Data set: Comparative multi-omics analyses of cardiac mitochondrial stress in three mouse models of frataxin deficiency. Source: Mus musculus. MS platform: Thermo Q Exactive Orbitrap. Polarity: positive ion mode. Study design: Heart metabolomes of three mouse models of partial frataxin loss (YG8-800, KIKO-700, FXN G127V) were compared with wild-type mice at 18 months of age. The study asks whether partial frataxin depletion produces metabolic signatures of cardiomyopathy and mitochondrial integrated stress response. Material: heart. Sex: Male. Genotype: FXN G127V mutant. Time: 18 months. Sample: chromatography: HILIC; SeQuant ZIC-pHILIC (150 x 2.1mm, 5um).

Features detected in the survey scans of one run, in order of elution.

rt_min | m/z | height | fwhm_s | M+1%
8.52 | 231.171 | 2.8e4 | 7 | -
8.52 | 203.126 | 2.4e4 | 9 | -
8.54 | 292.070 | 6.7e4 | 14 | -
8.54 | 126.022 | 5.0e4 | 42 | -
8.54 | 257.048 | 4.6e4 | 14 | -
8.54 | 164.074 | 4.2e4 | 12 | -
8.54 | 260.044 | 3.8e4 | 37 | -
8.54 | 133.076 | 3.2e4 | 75 | -
8.54 | 296.042 | 3.2e4 | 12 | -
8.54 | 222.066 | 3.1e4 | 34 | -
8.54 | 373.322 | 3.0e4 | 101 | -
8.54 | 161.092 | 2.7e4 | 14 | -
8.54 | 273.025 | 2.7e4 | 7 | -
8.54 | 239.128 | 2.7e4 | 39 | -
8.54 | 98.060 | 2.6e4 | 26 | -
8.54 | 106.046 | 2.4e4 | 24 | -
8.56 | 226.048 | 1.2e5 | 107 | -
8.56 | 235.066 | 8.8e4 | 15 | -
8.56 | 251.185 | 5.5e4 | 110 | -
8.56 | 181.037 | 5.1e4 | 76 | -
8.56 | 209.079 | 4.2e4 | 42 | -
8.56 | 83.063 | 3.6e4 | 5 | -
8.56 | 225.196 | 3.5e4 | 105 | -
8.56 | 294.228 | 3.2e4 | 79 | -
8.56 | 352.171 | 3.0e4 | 7 | -
8.56 | 310.071 | 2.8e4 | 6 | -
8.56 | 185.046 | 2.8e4 | 15 | -
8.58 | 207.078 | 2.4e5 | 159 | -
8.58 | 141.066 | 2.4e5 | 14 | -
8.58 | 199.039 | 2.4e5 | 165 | -
8.58 | 251.044 | 5.6e4 | 14 | -
8.58 | 269.044 | 4.6e4 | 7 | -
8.58 | 196.035 | 3.4e4 | 29 | -
8.58 | 226.033 | 3.3e4 | 12 | -
8.58 | 243.183 | 3.1e4 | 9 | -
8.58 | 333.061 | 3.0e4 | 7 | -
8.60 | 142.086 | 1.2e5 | 19 | -
8.60 | 105.104 | 1.0e5 | 17 | -
8.60 | 240.066 | 6.6e4 | 49 | -
8.60 | 181.020 | 6.2e4 | 84 | -
8.60 | 156.102 | 3.1e4 | 11 | -
8.60 | 170.096 | 2.9e4 | 10 | -
8.60 | 124.051 | 2.9e4 | 6 | -
8.60 | 249.108 | 2.5e4 | 9 | -
8.62 | 183.062 | 2.5e5 | 173 | -
8.62 | 297.991 | 9.3e4 | 26 | -
8.62 | 223.042 | 7.4e4 | 21 | -
8.62 | 204.995 | 4.9e4 | 79 | -
8.62 | 238.987 | 4.5e4 | 26 | -
8.62 | 200.997 | 4.4e4 | 29 | -
8.62 | 253.067 | 4.2e4 | 9 | -
8.62 | 119.060 | 4.1e4 | 96 | -
8.62 | 270.202 | 3.9e4 | 15 | -
8.62 | 83.058 | 3.7e4 | 17 | -
8.62 | 186.995 | 3.4e4 | 37 | -
8.62 | 113.035 | 3.3e4 | 17 | -
8.62 | 249.001 | 3.0e4 | 17 | -
8.62 | 365.018 | 2.7e4 | 19 | -
8.64 | 323.040 | 2.0e5 | 26 | -
8.64 | 124.076 | 1.9e5 | 19 | -
8.64 | 339.018 | 1.9e5 | 27 | 14
8.64 | 143.082 | 1.9e5 | 14 | -
8.64 | 229.139 | 1.8e5 | 17 | -
8.64 | 208.025 | 4.5e4 | 17 | -
8.64 | 123.040 | 4.2e4 | 31 | -
8.64 | 267.111 | 4.1e4 | 11 | -
8.64 | 153.139 | 4.1e4 | 79 | -
8.64 | 283.027 | 3.9e4 | 15 | -
8.64 | 294.094 | 3.7e4 | 9 | -
8.64 | 224.051 | 3.6e4 | 81 | -
8.64 | 282.014 | 3.4e4 | 32 | -
8.64 | 348.039 | 3.2e4 | 17 | -
8.64 | 76.076 | 3.0e4 | 15 | -
8.64 | 202.108 | 3.0e4 | 12 | -
8.66 | 229.173 | 1.0e5 | 12 | -
8.66 | 229.133 | 8.7e4 | 10 | -
8.66 | 131.162 | 7.7e4 | 95 | -
8.66 | 197.059 | 6.9e4 | 6 | -
8.66 | 265.052 | 6.8e4 | 21 | -
8.66 | 179.054 | 6.6e4 | 37 | -
8.66 | 182.026 | 6.2e4 | 91 | -
8.66 | 307.063 | 6.1e4 | 20 | -
8.66 | 263.031 | 5.9e4 | 16 | -
8.66 | 158.013 | 5.8e4 | 87 | -
8.66 | 325.019 | 4.9e4 | 25 | -
8.66 | 229.180 | 4.7e4 | 11 | -
8.66 | 186.043 | 3.6e4 | 32 | -
8.66 | 202.056 | 3.4e4 | 78 | -
8.66 | 326.998 | 3.4e4 | 12 | -
8.66 | 325.038 | 3.4e4 | 22 | -
8.66 | 104.100 | 3.3e4 | 15 | -
8.66 | 342.976 | 3.0e4 | 17 | -
8.66 | 153.077 | 2.8e4 | 77 | -
8.66 | 96.056 | 2.5e4 | 14 | -
8.66 | 130.123 | 2.4e4 | 12 | -
8.69 | 281.030 | 2.0e5 | 25 | -
8.69 | 209.052 | 1.5e5 | 21 | -
8.69 | 297.007 | 1.1e5 | 20 | -
8.69 | 266.006 | 6.7e4 | 24 | -
8.69 | 190.144 | 6.4e4 | 11 | -
